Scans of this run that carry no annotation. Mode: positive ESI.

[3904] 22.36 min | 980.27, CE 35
339.27	20
344.40	65
347.24	55
358.82	26
367.12	18
379.05	21
390.26	29
425.09	39
429.01	16
463.48	17
479.11	100
480.44	39
563.21	27
588.06	14
631.59	16
670.34	16
693.19	45
709.31	43
725.58	21
726.71	62
774.24	49
790.95	59
841.26	32
900.13	17
905.42	20
927.96	36
928.83	28
963.88	13

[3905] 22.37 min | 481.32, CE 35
303.32	12
319.21	3
347.22	2
371.17	95
382.06	1
396.29	1
427.14	22
436.69	1
445.11	100
449.19	1
453.37	1
454.37	1
463.08	41
463.94	2
467.11	4

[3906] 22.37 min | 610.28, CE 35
174.14	3
192.12	3
195.10	19
196.17	2
224.14	3
236.20	9
336.28	2
337.27	2
348.23	2
365.23	13
366.26	4
368.20	10
369.21	2
380.12	2
397.21	100
398.23	24
404.23	2
413.22	2
434.14	3
436.10	13
437.17	3
448.18	100
449.21	22
560.23	1
577.20	24
578.25	8
591.31	3
592.25	3

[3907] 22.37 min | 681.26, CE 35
264.92	13
350.34	19
379.92	20
391.33	12
397.45	11
424.13	15
487.52	8
498.04	30
505.36	34
506.68	7
512.45	24
548.09	7
554.93	9
577.32	10
583.60	27
601.26	20
609.56	7
610.17	8
616.41	25
625.56	52
637.31	12
645.16	46
658.08	17
662.39	31
663.18	81
663.94	15
665.19	21
666.84	100

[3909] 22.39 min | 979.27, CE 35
325.97	11
339.10	100
346.23	18
347.18	87
373.19	18
389.16	21
434.96	15
479.16	49
622.28	37
626.26	12
647.01	16
650.16	12
654.44	19
655.56	23
660.58	22
739.28	28
766.63	28
796.24	20
801.36	19
805.43	16
826.35	40
842.34	29
846.58	38
856.18	49
865.52	36
886.28	27
935.44	31
958.01	16

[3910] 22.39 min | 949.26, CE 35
296.18	13
308.99	29
343.39	10
346.10	9
347.02	11
359.23	20
389.04	100
449.48	9
478.95	99
501.56	8
521.43	7
561.51	8
592.23	27
605.81	14
641.11	19
644.89	12
659.23	20
697.33	8
722.48	20
737.41	8
738.41	41
818.31	45
835.99	13
846.87	16
863.49	9
866.92	68
899.12	7
905.65	7

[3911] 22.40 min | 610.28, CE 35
174.24	3
192.13	2
195.14	17
224.26	3
236.25	8
333.25	2
334.28	2
336.19	2
337.18	2
348.12	2
365.14	13
366.12	6
368.24	11
369.38	2
380.22	2
397.17	92
398.24	28
404.25	2
413.05	2
434.23	3
436.16	13
437.18	2
448.18	100
449.29	23
577.19	24
578.22	9
591.28	2
592.29	4

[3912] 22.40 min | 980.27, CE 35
332.14	14
347.23	58
389.02	7
396.34	9
400.11	11
402.15	7
444.30	16
448.93	22
479.16	56
501.20	15
629.14	23
640.29	20
650.18	8
651.01	23
672.23	9
695.51	16
698.32	16
816.99	13
820.46	31
850.25	7
878.01	50
902.18	32
917.34	60
919.97	100
929.85	16
932.02	11
955.19	45
957.39	22

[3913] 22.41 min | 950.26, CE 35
346.24	27
347.09	13
389.17	24
390.01	18
562.12	17
593.33	24
617.08	11
641.08	16
723.53	13
751.10	21
777.19	16
803.29	17
817.56	13
825.15	26
834.97	31
849.73	33
865.46	19
870.07	18
888.69	25
890.49	15
894.87	13
918.03	27
919.62	11
924.06	51
924.85	100
930.94	35
932.33	13
935.40	18

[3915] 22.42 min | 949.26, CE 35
309.17	38
332.17	29
347.13	27
388.01	20
389.17	85
479.10	100
583.15	29
679.27	21
682.18	27
706.32	17
709.26	21
721.26	30
722.46	18
733.12	30
736.49	25
744.15	29
777.20	17
786.94	24
811.03	27
829.46	16
833.76	20
855.71	30
877.18	38
880.00	23
887.65	75
917.95	69
927.65	23
929.96	18

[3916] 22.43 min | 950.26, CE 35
309.17	51
325.55	9
331.66	19
333.19	8
339.15	8
346.12	11
347.01	100
389.11	83
390.07	11
479.14	87
480.08	17
541.18	8
551.29	7
573.98	13
641.60	15
758.59	10
777.40	9
787.23	17
804.74	13
856.49	9
862.05	15
870.30	10
887.50	8
892.37	11
906.82	13
909.70	20
930.13	28
933.43	12

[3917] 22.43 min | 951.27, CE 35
422.23	20
586.99	17
589.44	22
661.44	24
693.87	25
703.50	22
706.61	19
709.35	20
771.72	81
789.40	19
814.51	31
827.18	67
828.14	45
832.34	38
854.83	37
856.91	65
861.43	80
873.36	20
878.33	29
880.98	42
905.95	38
917.19	64
917.92	58
920.82	28
923.95	24
925.53	100
931.41	49
933.43	26

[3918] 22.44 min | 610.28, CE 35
174.17	3
192.12	3
195.10	18
224.18	2
236.11	9
334.20	2
336.19	2
337.22	2
348.15	3
365.24	15
366.21	5
368.10	13
369.24	3
380.07	3
397.21	100
398.18	22
404.23	2
413.21	2
434.21	4
436.08	14
437.26	3
448.17	96
449.17	26
577.17	23
578.17	8
591.22	2
592.19	4
593.17	1

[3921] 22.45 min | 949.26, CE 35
309.09	23
331.04	9
344.16	9
345.97	9
347.11	19
359.19	13
388.62	19
389.26	69
479.09	100
584.03	8
640.71	10
683.58	19
701.26	19
715.14	16
732.53	15
733.45	19
769.19	13
839.98	8
850.89	11
863.25	8
864.05	11
893.46	18
895.39	8
901.30	18
910.36	28
921.51	9
931.50	18
933.43	10

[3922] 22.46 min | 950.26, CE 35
289.09	11
309.16	54
332.05	15
342.26	8
345.23	7
347.19	100
348.79	11
359.30	13
389.20	79
390.25	8
479.12	77
480.19	9
496.46	7
618.49	11
625.12	14
641.17	8
733.27	16
773.82	13
787.20	8
817.02	10
854.15	10
858.75	11
881.16	13
913.29	8
917.34	7
923.16	17
927.58	10
931.24	7

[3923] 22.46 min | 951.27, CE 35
343.07	31
539.19	32
695.97	28
746.96	34
761.00	34
767.47	42
771.31	31
774.63	58
776.50	48
788.43	69
792.26	51
800.01	40
819.96	71
837.81	33
847.75	32
849.86	37
865.32	52
866.28	63
877.61	32
888.99	58
890.02	71
903.06	45
906.01	34
910.20	100
911.19	44
916.48	81
923.26	48
928.49	29

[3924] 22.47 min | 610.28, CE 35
174.18	3
192.13	2
195.11	17
196.20	2
224.14	3
236.20	9
336.23	2
337.23	3
348.17	2
365.29	12
366.16	4
368.20	9
369.22	3
380.03	3
397.25	96
398.22	27
404.20	3
434.14	3
435.22	2
436.15	13
437.14	2
448.19	100
449.18	30
560.27	2
577.21	24
578.23	8
591.26	2
592.29	4

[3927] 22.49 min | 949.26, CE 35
308.91	17
333.02	16
347.13	20
389.16	100
441.24	9
461.27	10
479.12	81
488.34	13
507.51	12
539.96	11
540.66	17
556.01	12
561.21	10
568.34	13
574.73	18
586.49	20
609.43	13
641.02	14
715.04	17
733.26	61
769.24	21
842.57	10
858.27	16
907.06	20
916.66	11
927.50	22
931.09	20
933.59	12

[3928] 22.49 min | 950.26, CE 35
277.30	16
309.17	20
389.19	55
390.00	17
479.25	23
480.00	18
489.61	25
571.20	21
618.59	22
621.95	40
682.69	20
703.48	17
715.18	35
732.95	44
733.56	63
734.37	16
745.33	19
755.75	15
795.31	23
798.87	16
845.39	28
858.08	48
865.36	19
867.65	24
910.20	25
919.30	22
930.24	100
931.63	28

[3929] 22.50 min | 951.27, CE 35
557.24	23
615.36	22
619.89	21
627.16	30
635.37	27
697.11	33
707.31	24
708.32	14
716.51	17
763.07	20
820.48	26
821.44	42
835.23	15
836.76	37
838.44	21
852.42	22
863.00	31
880.80	66
906.60	19
907.89	21
909.03	30
921.62	37
923.29	46
924.99	20
929.14	77
932.55	100
933.54	37
934.37	84

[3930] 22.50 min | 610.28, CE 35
174.16	3
192.21	3
195.11	18
196.20	1
224.16	2
236.14	9
334.33	1
336.21	3
337.26	2
348.23	2
365.22	14
366.31	6
368.18	12
369.25	3
380.14	2
397.21	93
398.21	25
404.15	2
413.15	2
434.20	2
436.11	12
437.25	3
448.14	100
449.16	24
577.20	24
578.31	9
591.23	2
592.16	4

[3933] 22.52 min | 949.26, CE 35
309.15	59
328.17	29
332.17	46
343.03	23
346.47	20
347.20	26
359.25	28
388.99	100
397.13	21
427.21	39
479.34	49
576.40	36
592.92	26
657.62	19
705.25	21
715.47	18
733.33	94
739.69	22
761.90	43
785.17	18
785.78	26
850.53	25
857.03	70
872.65	40
893.78	25
907.54	31
918.96	45
920.22	38

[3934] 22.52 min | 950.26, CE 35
359.14	19
408.16	20
452.21	32
478.50	19
496.39	24
596.08	22
621.31	19
627.93	25
635.30	25
636.25	18
656.17	19
669.40	20
700.96	22
714.93	29
721.03	20
733.11	57
738.90	59
768.30	63
774.18	66
794.52	30
827.90	64
833.81	20
847.92	19
907.73	41
918.31	60
920.80	39
922.21	100
931.83	38

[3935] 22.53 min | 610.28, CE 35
174.13	3
192.17	3
195.09	17
196.13	2
224.17	3
236.17	10
334.30	1
336.27	2
337.17	2
348.20	2
365.20	12
366.28	5
368.22	11
369.21	3
380.33	2
397.24	100
398.20	23
404.15	1
434.18	3
436.07	13
437.11	2
448.14	98
449.20	23
560.19	2
577.23	23
578.23	8
591.30	2
592.23	3

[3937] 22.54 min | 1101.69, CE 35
339.28	4
372.24	3
391.34	4
485.22	15
486.16	6
504.21	6
514.28	4
598.17	4
607.25	9
619.18	2
632.25	2
647.31	30
664.63	4
665.24	100
712.31	2
745.09	2
833.57	2
834.32	3
859.27	3
873.09	2
874.34	2
891.38	6
892.39	9
970.21	2
988.44	6
1043.32	19
1083.03	2
1083.63	25

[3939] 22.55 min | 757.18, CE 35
317.17	1
331.21	2
332.06	17
347.12	100
389.11	5
491.12	3
508.92	2
738.92	2

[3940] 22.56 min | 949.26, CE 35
338.95	27
347.09	68
389.16	36
494.32	51
521.54	33
592.50	43
593.51	38
602.44	28
655.19	22
687.47	43
733.36	32
739.29	40
749.28	26
781.18	60
784.45	23
786.36	30
787.18	25
813.28	32
833.02	60
855.28	64
860.78	100
870.30	88
912.09	27
918.69	46
919.29	53
920.84	42
927.46	42
930.43	69

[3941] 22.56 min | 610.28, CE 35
174.26	3
192.19	2
195.10	20
196.16	2
224.27	4
236.12	10
237.22	2
322.20	1
334.19	2
336.14	2
337.20	1
348.27	2
365.14	15
366.22	6
368.23	12
369.26	3
397.20	94
398.21	25
404.21	2
434.18	3
436.14	11
437.21	2
448.16	100
449.18	25
577.17	23
578.27	9
591.31	3
592.27	4

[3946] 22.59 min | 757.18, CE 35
331.31	2
332.19	15
347.10	100
389.10	5
491.09	4
509.12	1
739.05	2

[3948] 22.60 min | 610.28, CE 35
174.21	3
192.13	2
195.08	16
196.15	2
215.19	1
224.18	3
236.12	7
336.22	2
348.22	3
354.13	1
365.24	12
366.30	5
368.16	11
369.23	3
380.23	2
397.22	100
398.22	24
413.20	2
434.18	2
436.06	14
437.13	4
448.18	97
449.17	22
560.25	2
577.24	24
578.17	8
591.16	2
592.19	3

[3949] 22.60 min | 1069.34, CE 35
565.18	16
566.26	7
698.85	6
730.10	7
738.48	14
793.76	42
815.81	30
821.69	30
837.12	26
863.33	7
888.11	37
932.48	6
1016.51	10
1024.75	29
1038.35	100
1048.99	69

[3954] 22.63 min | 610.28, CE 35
174.14	3
192.21	2
195.10	19
196.16	2
224.22	3
236.20	9
336.22	2
337.23	2
348.22	2
354.20	1
365.23	13
366.21	5
368.19	11
369.27	2
380.29	2
397.21	98
398.23	23
404.27	2
413.26	2
434.30	3
436.15	14
437.24	3
448.18	100
449.18	22
577.24	22
578.26	9
591.22	2
592.26	3

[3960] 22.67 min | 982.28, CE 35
285.22	47
415.35	58
524.56	38
527.61	53
621.83	24
642.17	84
678.43	44
703.37	34
707.38	75
712.32	84
715.95	29
769.93	100
777.19	95
784.34	26
803.24	27
804.94	28
813.61	28
815.42	61
839.51	46
853.10	95
869.61	24
932.01	24
938.46	37
946.03	46
950.19	73
952.77	31
953.42	30
959.97	67

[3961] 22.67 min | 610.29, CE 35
174.10	3
192.25	2
195.20	18
196.11	2
224.25	3
236.21	9
334.35	1
336.12	3
348.29	2
365.21	13
366.26	4
368.13	11
369.30	3
380.26	2
397.22	97
398.21	27
404.30	2
413.30	2
434.32	2
436.12	13
437.23	3
448.15	100
449.24	24
560.32	2
577.20	26
578.31	9
591.40	2
592.25	3

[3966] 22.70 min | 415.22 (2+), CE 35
220.13	4
406.24	100
406.92	2
592.32	7

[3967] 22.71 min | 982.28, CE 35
415.46	6
437.17	5
481.01	5
523.96	4
525.01	4
567.63	17
593.36	4
638.40	5
641.21	100
641.98	6
643.52	4
680.35	6
777.38	7
778.64	4
787.29	6
789.32	4
790.57	9
799.79	8
807.08	4
836.94	4
851.27	8
861.03	7
891.82	7
920.48	4
927.43	13
950.47	4
960.24	5
963.46	11

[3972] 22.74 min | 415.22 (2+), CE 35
220.15	3
406.22	100
407.02	1
592.19	6

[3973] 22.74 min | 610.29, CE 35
174.20	3
192.28	2
195.09	19
224.15	3
236.10	9
322.15	1
333.25	1
336.19	3
337.19	2
348.15	3
365.24	13
366.22	4
368.17	10
369.17	2
397.21	100
398.23	24
413.21	2
434.25	3
435.47	2
436.18	11
437.28	3
448.18	96
449.19	26
577.21	24
578.21	9
591.22	2
592.18	3
593.37	1

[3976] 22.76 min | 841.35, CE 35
299.20	1
315.19	3
337.13	3
401.09	5
446.21	1
448.20	1
464.22	11
490.22	10
507.94	2
522.09	8
603.21	5
611.15	5
626.22	27
629.08	9
634.06	2
643.22	6
647.11	61
652.16	41
670.03	7
679.14	27
684.09	28
765.17	3
773.15	2
781.14	2
791.15	12
805.10	3
809.15	100
823.12	1

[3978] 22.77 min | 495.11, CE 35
333.09	100

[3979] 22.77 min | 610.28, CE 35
174.24	3
192.06	2
195.12	17
196.19	2
224.11	3
236.19	9
336.19	2
337.25	2
348.33	2
365.19	14
366.23	4
368.17	10
369.30	2
380.35	2
397.19	97
398.26	22
404.24	2
413.33	2
434.19	3
436.11	14
437.12	3
448.14	100
449.23	20
560.21	1
577.20	25
578.33	8
591.28	3
592.23	2

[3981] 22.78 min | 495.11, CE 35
333.05	100

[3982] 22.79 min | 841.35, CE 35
299.20	1
315.25	3
337.19	2
401.20	5
446.22	2
464.21	10
490.15	11
506.26	1
508.06	4
522.08	7
587.26	1
603.04	7
611.18	5
626.17	30
629.13	12
634.10	2
643.22	4
647.12	58
652.18	41
670.00	5
679.03	27
684.15	33
765.31	3
773.25	4
791.13	14
805.01	2
809.16	100
823.15	1

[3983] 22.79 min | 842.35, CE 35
315.25	4
337.27	3
401.11	5
464.32	9
490.13	10
507.98	3
522.14	12
603.12	4
611.20	6
626.15	29
627.20	9
629.09	10
630.13	3
643.18	5
647.12	64
648.24	16
652.24	43
653.17	11
669.91	7
679.09	31
680.19	6
684.13	35
685.14	7
791.18	13
792.24	3
805.03	3
809.16	100
810.16	27

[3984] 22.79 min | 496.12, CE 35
333.08	100
334.15	41

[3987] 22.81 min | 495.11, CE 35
333.04	100

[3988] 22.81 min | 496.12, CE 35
333.07	100
334.14	29

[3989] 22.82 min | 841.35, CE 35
299.18	2
315.14	4
337.11	3
401.20	5
448.18	2
464.14	13
490.19	14
508.08	3
522.22	9
603.14	7
611.23	6
626.18	28
628.57	2
629.20	11
634.20	2
643.13	5
647.16	62
652.16	43
670.00	9
679.16	30
684.07	36
749.10	2
765.11	3
773.21	4
791.24	13
805.12	2
809.09	100
823.35	2

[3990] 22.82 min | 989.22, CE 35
665.31	44
674.21	24
675.75	16
687.83	100
694.26	21
701.32	39
830.50	54
849.92	25
857.37	48
865.88	34
876.71	20
901.44	23
934.41	20
957.07	24
965.12	41
966.91	86
967.66	22

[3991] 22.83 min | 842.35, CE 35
401.23	8
464.10	11
465.18	4
490.23	12
491.30	5
508.01	4
522.23	10
603.12	6
611.15	7
612.09	4
626.20	29
627.25	12
629.02	11
630.09	6
643.09	6
647.19	67
648.24	34
652.08	46
653.10	20
670.02	7
679.15	36
680.17	12
684.10	38
685.18	17
791.13	13
792.24	11
809.12	100
810.13	58

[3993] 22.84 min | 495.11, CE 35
333.06	100

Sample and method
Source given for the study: Spinacia oleracea
Instrument: LTQ-FT (Thermo Fisher Scientific)
Run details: treatment: no film; tissue: leaf; cultivar: Nihon; organism: Spinacia oleracea
Accession: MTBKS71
